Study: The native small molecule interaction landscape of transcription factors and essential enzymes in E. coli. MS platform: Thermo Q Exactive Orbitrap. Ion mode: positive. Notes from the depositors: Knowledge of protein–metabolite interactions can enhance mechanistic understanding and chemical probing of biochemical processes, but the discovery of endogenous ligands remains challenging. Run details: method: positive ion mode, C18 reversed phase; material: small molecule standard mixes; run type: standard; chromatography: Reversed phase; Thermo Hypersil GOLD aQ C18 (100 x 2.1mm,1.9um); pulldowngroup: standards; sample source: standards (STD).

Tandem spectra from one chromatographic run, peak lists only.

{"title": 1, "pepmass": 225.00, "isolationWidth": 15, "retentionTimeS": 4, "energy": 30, "peak_list": [[84.960, 6], [150.976, 4], [178.971, 44], [192.910, 4], [194.966, 6], [196.932, 19], [206.917, 3], [214.943, 4], [222.933, 5], [222.961, 81], [224.927, 100]]}

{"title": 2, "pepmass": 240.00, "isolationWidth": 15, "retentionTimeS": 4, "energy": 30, "peak_list": [[55.935, 12], [178.971, 35], [180.888, 11], [183.924, 14], [185.940, 8], [196.932, 24], [208.883, 23], [222.961, 59], [224.899, 10], [224.927, 100], [226.893, 82], [236.878, 7], [237.935, 13], [238.942, 14]]}

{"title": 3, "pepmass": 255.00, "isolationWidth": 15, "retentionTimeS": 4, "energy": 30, "peak_list": [[55.935, 14], [178.971, 57], [183.924, 13], [185.940, 7], [196.932, 11], [222.961, 100], [224.927, 43], [234.951, 7], [237.935, 9], [238.942, 6], [240.971, 29], [250.956, 10], [252.922, 12], [253.880, 8]]}

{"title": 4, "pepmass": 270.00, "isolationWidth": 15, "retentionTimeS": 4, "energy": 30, "peak_list": [[55.935, 54], [180.888, 22], [183.925, 44], [185.940, 30], [197.891, 22], [208.883, 41], [215.902, 21], [224.927, 94], [226.893, 100], [244.948, 27], [251.914, 61], [253.880, 35], [254.888, 35], [264.873, 29]]}

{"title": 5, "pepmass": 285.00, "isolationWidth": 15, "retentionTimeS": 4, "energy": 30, "peak_list": [[55.935, 42], [208.883, 16], [224.927, 52], [226.893, 49], [251.916, 19], [253.880, 22], [254.888, 20], [264.873, 19], [264.934, 24], [272.944, 22], [274.909, 100], [282.882, 18], [283.924, 34], [284.901, 42]]}

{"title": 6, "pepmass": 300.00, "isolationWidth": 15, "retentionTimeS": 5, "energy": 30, "peak_list": [[55.935, 75], [72.938, 33], [194.966, 33], [224.927, 44], [226.894, 43], [244.947, 58], [256.912, 43], [265.915, 36], [272.942, 100], [273.935, 40], [274.909, 50], [283.924, 58], [284.907, 80], [294.891, 89]]}

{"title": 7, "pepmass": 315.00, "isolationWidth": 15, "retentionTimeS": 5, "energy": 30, "peak_list": [[55.935, 51], [222.956, 40], [256.912, 37], [268.911, 37], [274.923, 47], [284.906, 100], [284.955, 82], [294.891, 25], [296.906, 23], [300.894, 28], [300.951, 33], [302.916, 91], [310.935, 28], [312.901, 58]]}

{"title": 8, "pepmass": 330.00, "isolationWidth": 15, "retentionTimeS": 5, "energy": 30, "peak_list": [[55.935, 16], [224.927, 11], [256.911, 12], [268.911, 11], [274.921, 10], [284.906, 24], [284.955, 29], [286.872, 13], [296.856, 17], [302.918, 22], [308.854, 11], [312.902, 11], [314.867, 42], [328.945, 100]]}

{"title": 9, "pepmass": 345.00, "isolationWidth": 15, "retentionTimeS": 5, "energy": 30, "peak_list": [[93.037, 13], [178.971, 45], [222.960, 33], [256.911, 17], [268.911, 58], [274.922, 25], [284.906, 39], [284.954, 21], [302.917, 31], [312.901, 84], [328.947, 32], [329.323, 15], [330.912, 100], [340.897, 25]]}

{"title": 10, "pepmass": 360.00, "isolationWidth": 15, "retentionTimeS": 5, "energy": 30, "peak_list": [[55.935, 20], [222.960, 23], [243.904, 15], [271.898, 15], [284.955, 64], [314.867, 22], [318.893, 18], [328.946, 100], [336.803, 13], [344.879, 24], [346.956, 17], [352.845, 29], [356.941, 15], [357.900, 33]]}

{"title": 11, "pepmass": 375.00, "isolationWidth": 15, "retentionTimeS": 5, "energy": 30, "peak_list": [[55.935, 30], [178.970, 19], [222.961, 20], [268.911, 25], [296.857, 30], [308.855, 18], [312.901, 65], [313.858, 16], [314.867, 63], [330.914, 40], [352.847, 100], [368.892, 84], [370.857, 21], [372.868, 22]]}

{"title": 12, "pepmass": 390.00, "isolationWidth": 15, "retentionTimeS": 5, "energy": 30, "peak_list": [[55.935, 56], [149.023, 56], [222.962, 25], [284.955, 31], [312.901, 68], [328.945, 47], [330.915, 36], [344.886, 40], [352.847, 44], [356.886, 26], [368.892, 100], [372.878, 26], [378.928, 76], [388.914, 62]]}
